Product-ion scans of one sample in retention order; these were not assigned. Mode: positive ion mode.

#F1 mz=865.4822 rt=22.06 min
m/z (Th)	181.0343	451.3946	793.3843	797.5443	809.4184	865.4821
RA	0.06	0.01	0.01	0.02	0.02	1.00

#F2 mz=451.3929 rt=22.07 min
m/z (Th)	195.1443	196.1480	451.3925
RA	0.79	0.08	1.00

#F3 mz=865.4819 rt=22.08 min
m/z (Th)	181.0343	313.1762	797.5430	865.4821
RA	0.06	0.02	0.03	1.00

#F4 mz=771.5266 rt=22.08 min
m/z (Th)	489.2637	523.3429	771.5262
RA	0.05	0.03	1.00

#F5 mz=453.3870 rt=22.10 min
m/z (Th)	195.1444	196.1478	451.3930	451.4288	453.3877
RA	0.31	0.03	0.62	0.04	1.00

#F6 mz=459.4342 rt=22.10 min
m/z (Th)	457.3659	457.4200	459.4348
RA	0.07	0.17	1.00

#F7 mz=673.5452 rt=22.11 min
m/z (Th)	122.1026	123.0980	124.0932	327.0920	607.4538	608.4601	673.5461
RA	0.18	0.17	0.51	0.04	0.12	0.04	1.00

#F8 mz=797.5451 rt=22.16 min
m/z (Th)	85.0328	97.0334	495.3098	543.3125	797.5433
RA	0.02	0.02	0.04	0.01	1.00

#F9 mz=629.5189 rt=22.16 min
m/z (Th)	627.5172	629.5183
RA	0.03	1.00

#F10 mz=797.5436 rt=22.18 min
m/z (Th)	69.0376	85.0324	265.9737	495.3104	496.3159	797.5436
RA	0.01	0.01	0.01	0.06	0.01	1.00

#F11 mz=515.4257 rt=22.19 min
m/z (Th)	193.1287	194.1319	237.1199	238.1226	513.4435	515.4257
RA	1.00	0.10	0.32	0.04	0.03	0.05

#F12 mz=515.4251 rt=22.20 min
m/z (Th)	193.1286	194.1318	237.1201	238.1240	515.4257
RA	1.00	0.10	0.30	0.04	0.03

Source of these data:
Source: Pseudo-nitzschia multistriata
Mass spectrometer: Bruker Daltonics maXis series
Material: cell pellet endo-metabolites
Medium: artificial sea water
Project: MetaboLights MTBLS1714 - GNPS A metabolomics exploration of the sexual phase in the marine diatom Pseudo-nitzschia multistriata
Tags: GNPS Metabolomics MetaboLights
